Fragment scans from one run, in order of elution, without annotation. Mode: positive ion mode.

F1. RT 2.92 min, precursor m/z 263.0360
mass_to_charge: [105.042, 111.082, 129.034, 129.042, 130.029, 133.031, 147.044, 147.054, 147.085, 148.035, 148.045, 149.053, 155.083, 159.014, 167.082, 170.060, 172.038, 172.046, 172.076, 174.057, 175.057, 175.071, 176.033, 176.061, 200.035, 201.039, 201.047, 204.089]
abundance: [23, 20, 46, 37, 176, 48, 214, 35, 26, 51, 180, 22, 24, 27, 21, 31, 241, 104, 30, 589, 49, 32, 22, 20, 1000, 23, 36, 27]

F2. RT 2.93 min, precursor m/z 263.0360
mass_to_charge: [90.042, 117.058, 123.077, 130.029, 134.063, 140.067, 144.050, 147.043, 147.049, 148.039, 148.055, 159.016, 159.109, 163.062, 164.069, 167.086, 172.040, 172.082, 172.093, 173.040, 174.053, 174.060, 175.057, 176.153, 187.095, 196.046, 198.118, 200.035, 200.063, 201.029, 201.042, 202.129, 202.172, 217.087, 218.152, 220.105]
abundance: [28, 31, 49, 268, 39, 49, 68, 341, 155, 230, 34, 93, 36, 29, 39, 67, 371, 62, 36, 36, 591, 330, 146, 76, 52, 64, 30, 1000, 30, 39, 100, 71, 45, 29, 43, 30]

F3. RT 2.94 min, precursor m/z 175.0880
mass_to_charge: [70.065, 77.040, 89.040, 94.065, 98.084, 98.979, 102.034, 104.050, 105.057, 105.063, 106.068, 116.070, 120.084, 121.082, 121.091, 129.058, 130.029, 130.039, 131.041, 132.082, 133.077, 134.030, 135.105, 145.065, 145.072, 146.098, 158.052, 159.094, 159.105, 160.032, 160.114, 160.124, 161.042, 161.051, 161.057, 161.116]
abundance: [608, 69, 88, 1000, 71, 52, 173, 52, 58, 57, 140, 78, 69, 118, 213, 76, 57, 86, 57, 62, 52, 52, 67, 107, 190, 577, 74, 62, 74, 57, 352, 90, 138, 260, 205, 62]

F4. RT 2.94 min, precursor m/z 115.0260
mass_to_charge: [62.011, 62.020, 63.025, 74.017, 75.028, 87.030, 89.037, 89.043, 91.012, 94.013]
abundance: [96, 132, 453, 72, 120, 108, 1000, 251, 92, 88]

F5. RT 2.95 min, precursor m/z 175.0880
mass_to_charge: [60.055, 62.987, 67.057, 70.065, 77.043, 83.995, 88.982, 93.057, 94.065, 94.071, 102.035, 104.048, 106.065, 107.076, 108.082, 117.060, 119.087, 120.077, 120.085, 121.058, 121.088, 130.029, 131.035, 133.049, 133.057, 134.104, 142.083, 143.079, 144.086, 146.101, 148.077, 148.113, 160.084, 161.041, 161.056, 161.122]
abundance: [65, 90, 114, 635, 60, 60, 84, 109, 999, 1000, 251, 114, 166, 65, 68, 74, 101, 68, 87, 207, 243, 101, 65, 155, 247, 109, 106, 71, 63, 627, 82, 98, 153, 65, 211, 131]

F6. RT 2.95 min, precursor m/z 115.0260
mass_to_charge: [63.022, 64.032, 65.041, 75.007, 75.022, 86.020, 89.035, 89.040, 90.042]
abundance: [93, 158, 112, 205, 84, 84, 1000, 333, 386]

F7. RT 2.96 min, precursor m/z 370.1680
mass_to_charge: [100.084, 108.081, 109.106, 110.072, 114.091, 117.066, 128.105, 129.105, 137.089, 150.021, 153.043, 153.122, 164.044, 166.092, 179.079, 186.108, 190.157, 190.174, 193.047, 208.164, 224.136, 227.127, 227.175, 236.136, 244.203, 254.085, 255.145, 291.110, 309.178, 317.190, 324.194, 324.239, 325.178, 325.190, 326.205, 327.181]
abundance: [53, 69, 32, 36, 202, 52, 39, 51, 38, 40, 60, 41, 38, 41, 56, 42, 128, 33, 46, 39, 87, 35, 217, 40, 52, 37, 55, 34, 37, 40, 1000, 41, 56, 61, 93, 50]

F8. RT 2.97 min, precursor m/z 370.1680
mass_to_charge: [110.072, 110.079, 114.090, 114.097, 127.042, 129.102, 145.063, 163.110, 171.125, 180.093, 190.153, 190.162, 195.111, 196.137, 204.065, 206.119, 208.165, 209.058, 210.146, 221.118, 222.112, 227.176, 227.187, 244.195, 249.174, 281.129, 297.191, 309.187, 324.195, 324.217, 325.199, 326.198, 327.066, 337.225, 352.229, 353.128]
abundance: [128, 145, 171, 61, 48, 53, 58, 52, 80, 88, 74, 50, 76, 53, 48, 98, 78, 48, 68, 56, 58, 268, 110, 50, 47, 52, 88, 93, 1000, 102, 80, 61, 63, 49, 49, 52]

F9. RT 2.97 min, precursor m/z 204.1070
mass_to_charge: [94.007, 105.072, 106.066, 106.076, 109.069, 115.020, 115.059, 117.059, 121.085, 121.093, 130.070, 130.078, 134.065, 134.099, 135.111, 136.076, 145.086, 145.096, 146.097, 147.103, 156.070, 159.092, 160.081, 160.113, 161.110, 161.122, 162.089, 162.126, 163.127, 163.136, 171.109, 172.064, 186.094, 186.120, 186.135, 188.046]
abundance: [85, 133, 88, 106, 199, 115, 190, 172, 106, 358, 88, 212, 121, 109, 106, 100, 139, 112, 127, 556, 199, 100, 184, 1000, 160, 121, 85, 547, 112, 196, 245, 236, 169, 136, 144, 91]

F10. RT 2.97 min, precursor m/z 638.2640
mass_to_charge: [110.077, 138.092, 213.021, 221.082, 221.102, 222.082, 234.151, 305.120, 305.142, 327.117, 371.116, 436.094, 451.129, 507.247, 579.208, 579.226, 580.221, 604.223, 606.180, 620.279]
abundance: [26, 28, 22, 820, 38, 67, 28, 25, 52, 21, 48, 36, 33, 28, 1000, 443, 263, 23, 20, 23]

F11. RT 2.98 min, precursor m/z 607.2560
mass_to_charge: [75.046, 96.048, 133.096, 144.082, 159.085, 166.089, 181.109, 230.116, 240.078, 240.100, 267.083, 305.123, 312.050, 333.214, 366.160, 372.217, 381.193, 394.100, 401.126, 403.101, 407.188, 418.148, 421.149, 432.129, 434.163, 441.009, 446.077, 536.240, 537.246, 540.315, 549.004, 549.308, 551.180, 570.636, 591.212, 607.259]
abundance: [56, 66, 85, 56, 63, 80, 64, 44, 46, 52, 41, 247, 59, 78, 41, 42, 86, 52, 41, 47, 44, 44, 42, 42, 59, 51, 51, 98, 47, 66, 41, 49, 44, 66, 83, 1000]

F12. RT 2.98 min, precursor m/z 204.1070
mass_to_charge: [92.053, 118.067, 120.073, 120.080, 130.059, 131.067, 131.078, 133.082, 134.098, 135.106, 144.081, 145.092, 146.096, 147.108, 148.070, 156.078, 160.079, 160.112, 161.071, 161.112, 162.128, 162.136, 164.064, 164.100, 171.105, 172.038, 172.066, 174.090, 174.124, 175.098, 180.082, 186.130, 187.089, 188.109, 190.067, 204.110]
abundance: [114, 100, 110, 253, 164, 243, 143, 171, 207, 161, 164, 128, 300, 258, 118, 93, 271, 1000, 153, 136, 438, 337, 143, 96, 356, 118, 177, 139, 94, 446, 228, 157, 221, 107, 100, 164]

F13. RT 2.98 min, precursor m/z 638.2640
mass_to_charge: [221.081, 221.102, 222.085, 579.207, 580.210, 581.229]
abundance: [597, 24, 34, 1000, 177, 27]

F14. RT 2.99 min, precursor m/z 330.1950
mass_to_charge: [70.065, 86.070, 88.043, 95.013, 95.049, 97.072, 106.070, 116.069, 117.063, 119.090, 123.044, 123.083, 128.083, 129.078, 139.077, 143.050, 145.066, 147.083, 149.062, 155.045, 158.093, 161.003, 165.092, 166.095, 170.008, 170.134, 183.102, 187.144, 210.062, 212.129, 225.098, 240.072, 271.152, 271.164, 272.157, 313.171]
abundance: [77, 99, 63, 62, 99, 60, 60, 63, 59, 88, 224, 129, 49, 152, 77, 62, 117, 77, 48, 120, 69, 69, 567, 92, 55, 60, 1000, 89, 55, 136, 52, 52, 313, 222, 56, 59]

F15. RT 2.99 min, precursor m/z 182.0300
mass_to_charge: [56.943, 75.024, 77.038, 80.047, 91.017, 91.024, 91.057, 94.027, 97.967, 99.932, 100.042, 101.022, 104.060, 107.049, 108.063, 108.080, 109.072, 115.054, 117.059, 119.013, 124.995, 126.045, 127.053, 128.051, 132.078, 137.042, 139.078, 147.009, 147.097, 154.063, 154.072, 164.018, 165.017, 165.068, 167.075, 170.069]
abundance: [174, 65, 84, 43, 112, 57, 61, 43, 225, 41, 68, 65, 70, 82, 65, 82, 96, 76, 67, 281, 51, 41, 1000, 119, 43, 45, 65, 682, 47, 310, 193, 41, 76, 43, 57, 141]

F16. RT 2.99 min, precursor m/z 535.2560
mass_to_charge: [114.100, 143.060, 152.061, 171.123, 171.131, 175.126, 177.059, 200.027, 216.094, 217.083, 217.107, 234.096, 238.105, 246.127, 247.193, 248.146, 248.982, 256.085, 270.124, 280.175, 338.198, 341.131, 350.194, 355.128, 361.144, 373.150, 398.650, 429.664, 441.222, 447.191, 464.249, 474.138, 487.249, 490.194, 517.261, 518.276]
abundance: [348, 315, 449, 834, 539, 461, 562, 416, 820, 427, 371, 281, 303, 303, 461, 449, 315, 292, 371, 337, 528, 371, 528, 550, 281, 461, 292, 348, 292, 303, 315, 528, 427, 359, 1000, 281]

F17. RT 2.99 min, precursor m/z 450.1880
mass_to_charge: [151.035, 195.066, 196.071, 319.154, 356.053, 391.137, 409.111, 432.234]
abundance: [35, 1000, 73, 21, 22, 63, 46, 23]

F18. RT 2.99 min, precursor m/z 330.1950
mass_to_charge: [70.062, 72.078, 94.064, 100.122, 107.082, 110.069, 116.071, 116.114, 121.083, 123.040, 123.045, 123.052, 123.078, 125.056, 131.001, 138.022, 139.073, 147.081, 147.123, 148.090, 165.087, 165.097, 165.814, 166.096, 170.062, 183.100, 183.111, 184.106, 195.114, 206.116, 249.096, 260.146, 267.090, 271.152, 271.162, 287.230]
abundance: [224, 99, 117, 104, 86, 120, 90, 99, 147, 165, 373, 171, 199, 86, 120, 77, 138, 142, 77, 81, 169, 168, 88, 84, 160, 1000, 636, 422, 122, 141, 84, 174, 81, 418, 326, 97]

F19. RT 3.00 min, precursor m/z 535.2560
mass_to_charge: [128.123, 129.106, 157.062, 195.070, 199.096, 227.088, 229.093, 233.086, 236.115, 250.125, 275.107, 300.122, 317.196, 318.112, 321.134, 325.096, 347.664, 356.121, 373.085, 374.132, 389.149, 397.165, 403.105, 407.223, 410.182, 427.216, 435.222, 460.188, 465.166, 477.268, 478.085, 492.210, 503.176, 513.164, 517.259, 518.289]
abundance: [397, 588, 941, 941, 397, 397, 500, 500, 823, 427, 677, 418, 1000, 530, 485, 470, 412, 588, 485, 441, 470, 368, 368, 632, 823, 382, 470, 382, 441, 456, 485, 632, 382, 441, 574, 470]

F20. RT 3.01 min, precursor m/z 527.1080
mass_to_charge: [86.104, 110.063, 113.076, 162.038, 163.043, 175.122, 176.128, 191.071, 193.067, 196.069, 214.125, 225.007, 227.090, 243.053, 245.134, 266.132, 281.126, 301.130, 319.119, 319.148, 324.965, 325.133, 326.095, 372.275, 396.126, 398.034, 438.302, 448.171, 484.315]
abundance: [22, 24, 24, 1000, 132, 33, 23, 29, 29, 27, 21, 22, 47, 21, 28, 36, 29, 30, 24, 30, 24, 21, 20, 21, 20, 30, 26, 37, 25]

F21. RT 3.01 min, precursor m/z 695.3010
mass_to_charge: [114.105, 190.123, 311.067, 312.062, 354.024, 375.081, 390.027, 402.127, 408.187, 416.214, 432.167, 444.083, 455.181, 467.159, 469.091, 479.135, 490.183, 520.244, 532.219, 533.150, 533.267, 534.260, 549.277, 571.351, 572.350, 590.714, 605.660, 609.175, 610.283, 618.190, 630.772, 651.107, 653.328, 663.180, 679.202, 695.309]
abundance: [25, 27, 27, 24, 27, 29, 32, 34, 30, 30, 25, 30, 21, 22, 21, 22, 25, 29, 22, 29, 25, 22, 30, 62, 21, 32, 24, 21, 30, 23, 61, 29, 21, 31, 28, 1000]

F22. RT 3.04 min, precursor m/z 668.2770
mass_to_charge: [149.069, 164.987, 213.108, 221.081, 221.094, 251.075, 251.092, 252.092, 252.103, 369.237, 382.987, 447.159, 457.265, 609.218, 610.224, 613.952, 624.298, 650.313, 652.211]
abundance: [21, 23, 21, 238, 103, 29, 154, 36, 25, 20, 23, 24, 25, 1000, 227, 32, 23, 28, 25]

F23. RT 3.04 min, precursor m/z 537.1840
mass_to_charge: [151.038, 155.096, 195.065, 196.068, 228.149, 251.031, 254.143, 337.190, 386.782, 390.108, 425.115, 468.267]
abundance: [26, 26, 1000, 115, 48, 32, 24, 38, 22, 31, 20, 26]

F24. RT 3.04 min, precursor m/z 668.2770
mass_to_charge: [163.125, 187.120, 203.106, 219.066, 221.081, 222.077, 222.095, 224.263, 226.088, 240.041, 251.088, 251.102, 253.099, 274.004, 299.058, 306.112, 309.123, 354.219, 355.123, 360.098, 372.207, 483.117, 485.870, 525.132, 527.222, 543.221, 580.215, 609.216, 609.240, 610.223, 610.263, 617.156, 626.268, 650.210, 651.245, 660.220]
abundance: [47, 40, 72, 41, 743, 43, 164, 49, 45, 47, 239, 235, 47, 63, 54, 72, 78, 65, 50, 78, 49, 45, 41, 67, 72, 52, 41, 1000, 196, 561, 105, 49, 45, 49, 94, 43]

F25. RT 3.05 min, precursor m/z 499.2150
mass_to_charge: [70.065, 109.027, 112.080, 112.093, 115.091, 116.078, 149.032, 150.047, 157.111, 185.057, 187.114, 212.103, 231.155, 235.073, 235.091, 241.130, 242.085, 254.115, 263.128, 273.106, 292.015, 297.106, 302.114, 304.152, 324.928, 335.664, 359.092, 359.121, 360.128, 402.151, 436.166, 440.199, 441.210, 461.167, 482.216, 483.220]
abundance: [72, 41, 51, 37, 51, 39, 61, 42, 84, 72, 39, 45, 65, 41, 67, 67, 45, 49, 83, 50, 45, 47, 41, 39, 40, 66, 49, 39, 56, 40, 39, 317, 164, 42, 1000, 275]

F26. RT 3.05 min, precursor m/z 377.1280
mass_to_charge: [121.004, 122.987, 148.039, 148.045, 184.053, 186.063, 188.064, 190.133, 196.994, 200.075, 201.145, 205.103, 216.068, 218.082, 218.095, 226.088, 235.954, 243.067, 246.067, 246.082, 247.084, 261.132, 262.068, 271.108, 288.107, 305.126, 306.125, 313.115, 317.132, 328.712, 331.126, 333.083, 350.163, 360.200, 363.139, 366.802]
abundance: [102, 108, 184, 90, 90, 126, 129, 102, 93, 323, 201, 195, 171, 255, 102, 90, 90, 105, 420, 457, 135, 212, 96, 180, 174, 1000, 117, 141, 153, 123, 165, 96, 93, 102, 114, 90]

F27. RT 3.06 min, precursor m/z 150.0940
mass_to_charge: [69.047, 77.042, 81.054, 92.045, 104.051, 106.064, 111.022, 120.062, 120.078, 120.086, 121.090, 122.083, 122.099, 135.108, 135.114, 148.115]
abundance: [42, 133, 38, 55, 127, 38, 42, 49, 138, 148, 1000, 42, 51, 86, 76, 70]

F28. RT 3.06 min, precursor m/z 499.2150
mass_to_charge: [112.097, 124.042, 140.081, 141.102, 149.023, 149.034, 150.099, 151.098, 154.098, 155.076, 158.095, 207.025, 207.063, 216.148, 218.086, 232.132, 237.077, 240.134, 255.105, 294.136, 333.169, 334.122, 337.211, 370.128, 374.174, 375.671, 376.148, 381.182, 412.177, 440.189, 440.202, 454.109, 482.196, 482.215, 483.220, 483.251]
abundance: [39, 34, 44, 42, 97, 77, 53, 34, 63, 34, 74, 35, 48, 43, 52, 37, 70, 74, 38, 45, 63, 43, 45, 50, 48, 42, 135, 44, 66, 237, 143, 53, 277, 1000, 117, 76]

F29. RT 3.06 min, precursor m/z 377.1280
mass_to_charge: [71.047, 112.110, 131.118, 136.066, 139.044, 148.043, 152.069, 157.099, 160.078, 170.061, 175.999, 181.097, 185.118, 200.068, 200.077, 218.080, 218.086, 219.076, 244.101, 245.095, 246.080, 247.079, 255.107, 257.125, 258.154, 261.143, 271.084, 274.067, 278.088, 285.127, 305.126, 306.130, 317.116, 317.132, 319.147, 359.168]
abundance: [96, 63, 70, 114, 104, 73, 96, 70, 77, 85, 65, 96, 82, 182, 141, 164, 64, 215, 126, 100, 865, 230, 77, 85, 78, 113, 63, 65, 65, 84, 1000, 77, 81, 248, 89, 159]

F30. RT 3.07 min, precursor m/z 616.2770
mass_to_charge: [72.082, 96.047, 97.064, 133.039, 155.086, 181.045, 201.064, 209.097, 230.141, 231.108, 272.116, 291.087, 320.079, 354.226, 389.129, 389.165, 390.162, 390.176, 399.174, 412.196, 420.668, 426.222, 452.107, 454.241, 466.263, 469.146, 485.110, 515.757, 525.098, 527.667, 552.301, 557.272, 563.299, 575.043, 599.241, 616.271]
abundance: [137, 61, 71, 92, 113, 63, 66, 111, 121, 79, 76, 71, 71, 71, 111, 1000, 242, 98, 66, 74, 87, 63, 87, 76, 203, 213, 63, 84, 113, 292, 87, 79, 71, 108, 63, 191]

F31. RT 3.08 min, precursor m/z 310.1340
mass_to_charge: [91.056, 99.086, 110.102, 119.048, 119.054, 146.026, 147.041, 147.052, 151.057, 152.082, 153.107, 154.087, 175.038, 175.047, 179.069, 207.067, 209.097, 237.100, 247.195, 251.093, 252.100, 265.201, 265.215]
abundance: [60, 35, 21, 51, 33, 28, 26, 29, 23, 23, 23, 26, 295, 100, 22, 294, 31, 23, 28, 1000, 32, 23, 33]

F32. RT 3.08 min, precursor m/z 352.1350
mass_to_charge: [84.050, 110.064, 110.073, 136.059, 136.068, 146.056, 147.106, 150.069, 152.993, 178.053, 178.089, 181.096, 186.091, 187.085, 188.081, 196.069, 202.107, 203.112, 207.064, 209.077, 209.098, 212.151, 218.990, 220.107, 220.121, 221.115, 226.125, 235.114, 243.124, 250.095, 259.113, 279.175, 294.150, 307.202, 309.189, 334.165]
abundance: [105, 134, 124, 426, 955, 111, 97, 85, 97, 131, 85, 94, 134, 205, 188, 94, 307, 208, 239, 108, 108, 85, 145, 294, 1000, 94, 100, 105, 108, 131, 185, 100, 318, 108, 97, 85]

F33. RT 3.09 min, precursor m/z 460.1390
mass_to_charge: [87.050, 102.059, 129.102, 140.111, 180.076, 182.008, 185.089, 217.120, 231.110, 235.129, 243.137, 246.160, 252.076, 255.063, 267.153, 281.167, 286.197, 299.155, 309.968, 319.100, 340.093, 357.251, 371.221, 378.162, 379.210, 380.174, 396.163, 396.192, 397.163, 397.174, 400.207, 425.022, 430.225, 442.130, 443.158, 443.178]
abundance: [62, 46, 70, 63, 59, 87, 45, 62, 45, 63, 46, 59, 53, 56, 55, 46, 45, 69, 44, 45, 137, 66, 56, 61, 99, 51, 1000, 107, 101, 135, 48, 52, 61, 59, 143, 103]

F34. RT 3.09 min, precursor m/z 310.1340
mass_to_charge: [108.077, 108.085, 119.049, 146.027, 146.036, 147.039, 147.047, 154.089, 175.041, 195.170, 207.058, 207.072, 207.159, 208.064, 250.196, 251.093, 252.098, 265.201]
abundance: [24, 27, 29, 87, 22, 30, 88, 22, 234, 25, 75, 207, 21, 20, 38, 1000, 206, 35]

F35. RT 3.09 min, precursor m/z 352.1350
mass_to_charge: [111.042, 113.116, 126.095, 127.074, 136.064, 136.072, 142.963, 146.059, 148.078, 149.023, 149.034, 152.060, 174.058, 178.119, 188.104, 196.172, 198.080, 202.111, 203.047, 204.071, 207.064, 207.087, 220.117, 220.128, 223.109, 226.167, 229.987, 245.110, 254.068, 255.167, 265.060, 282.137, 288.211, 291.219, 322.212, 335.204]
abundance: [60, 41, 48, 51, 1000, 212, 86, 69, 44, 163, 60, 40, 74, 81, 43, 40, 43, 77, 54, 51, 100, 61, 426, 88, 41, 69, 44, 41, 41, 77, 66, 51, 40, 40, 66, 43]

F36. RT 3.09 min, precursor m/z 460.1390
mass_to_charge: [123.126, 125.099, 126.057, 127.036, 144.104, 149.065, 150.086, 159.081, 162.052, 166.096, 169.134, 171.114, 175.111, 194.065, 201.122, 215.148, 217.086, 220.116, 249.151, 258.111, 271.046, 273.109, 288.107, 289.181, 299.101, 301.127, 309.070, 336.106, 356.202, 381.067, 396.166, 396.178, 397.120, 397.179, 425.198, 425.263]
abundance: [68, 65, 162, 85, 70, 98, 70, 70, 65, 110, 90, 73, 170, 105, 93, 83, 125, 98, 90, 73, 68, 63, 98, 63, 70, 93, 78, 110, 143, 120, 1000, 435, 90, 165, 68, 98]

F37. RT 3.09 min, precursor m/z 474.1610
mass_to_charge: [124.105, 125.029, 143.075, 151.098, 156.060, 177.030, 177.090, 182.051, 187.075, 201.117, 212.103, 222.073, 250.074, 250.091, 259.119, 282.084, 283.091, 301.152, 303.119, 307.171, 312.107, 313.104, 339.026, 340.106, 348.198, 350.109, 369.692, 393.140, 406.220, 410.180, 411.198, 418.196, 433.090, 446.254, 457.156, 474.155]
abundance: [66, 138, 84, 82, 204, 59, 80, 59, 150, 59, 80, 56, 68, 73, 96, 68, 105, 77, 73, 141, 61, 59, 101, 108, 59, 124, 108, 56, 56, 1000, 215, 59, 70, 63, 94, 77]

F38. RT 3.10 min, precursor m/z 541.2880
mass_to_charge: [114.050, 117.054, 118.094, 128.074, 159.156, 182.052, 185.165, 195.081, 195.100, 196.068, 213.091, 221.984, 226.122, 227.142, 230.143, 283.088, 293.125, 296.214, 307.094, 312.217, 313.210, 314.025, 314.149, 332.087, 336.176, 367.193, 375.189, 378.149, 410.065, 425.198, 425.213, 426.246, 444.257, 469.272, 496.040, 501.076]
abundance: [198, 174, 288, 180, 222, 180, 186, 294, 324, 276, 258, 252, 168, 348, 162, 306, 162, 270, 168, 366, 174, 288, 318, 216, 234, 162, 198, 360, 204, 589, 730, 198, 1000, 264, 246, 168]

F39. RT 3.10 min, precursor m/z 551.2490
mass_to_charge: [140.077, 147.045, 156.102, 173.152, 175.118, 179.081, 181.070, 229.153, 234.124, 239.854, 240.082, 255.098, 256.157, 261.129, 276.144, 287.076, 318.141, 348.164, 354.179, 355.201, 356.122, 366.232, 371.433, 379.219, 416.678, 455.226, 472.240, 475.222, 494.182, 494.226, 503.243, 505.154, 511.879, 533.251, 533.270, 534.268]
abundance: [158, 141, 141, 400, 398, 146, 203, 270, 163, 163, 259, 141, 158, 141, 180, 422, 180, 180, 219, 236, 141, 197, 186, 298, 158, 276, 377, 158, 197, 253, 259, 146, 146, 253, 1000, 287]

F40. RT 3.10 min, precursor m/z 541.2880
mass_to_charge: [70.065, 84.047, 130.058, 130.087, 136.071, 147.120, 162.096, 183.123, 189.134, 197.125, 204.106, 230.113, 230.163, 231.099, 233.082, 245.069, 286.146, 296.082, 329.146, 329.236, 371.161, 380.195, 381.229, 393.112, 409.219, 425.210, 427.240, 444.236, 444.262, 445.266, 455.310, 461.227, 480.312, 482.241, 484.185, 533.812]
abundance: [302, 199, 272, 199, 380, 163, 175, 241, 223, 169, 241, 217, 229, 205, 187, 187, 181, 344, 187, 181, 175, 181, 181, 169, 217, 495, 446, 173, 1000, 284, 181, 241, 187, 308, 199, 175]

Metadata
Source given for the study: cover crops
Study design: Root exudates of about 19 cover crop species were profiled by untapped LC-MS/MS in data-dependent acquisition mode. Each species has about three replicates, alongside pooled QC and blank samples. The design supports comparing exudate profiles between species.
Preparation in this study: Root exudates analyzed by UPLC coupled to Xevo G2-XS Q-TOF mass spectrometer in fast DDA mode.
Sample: material: root exudate
Project: CoverCrop RootExudates LCMS/MS DDA
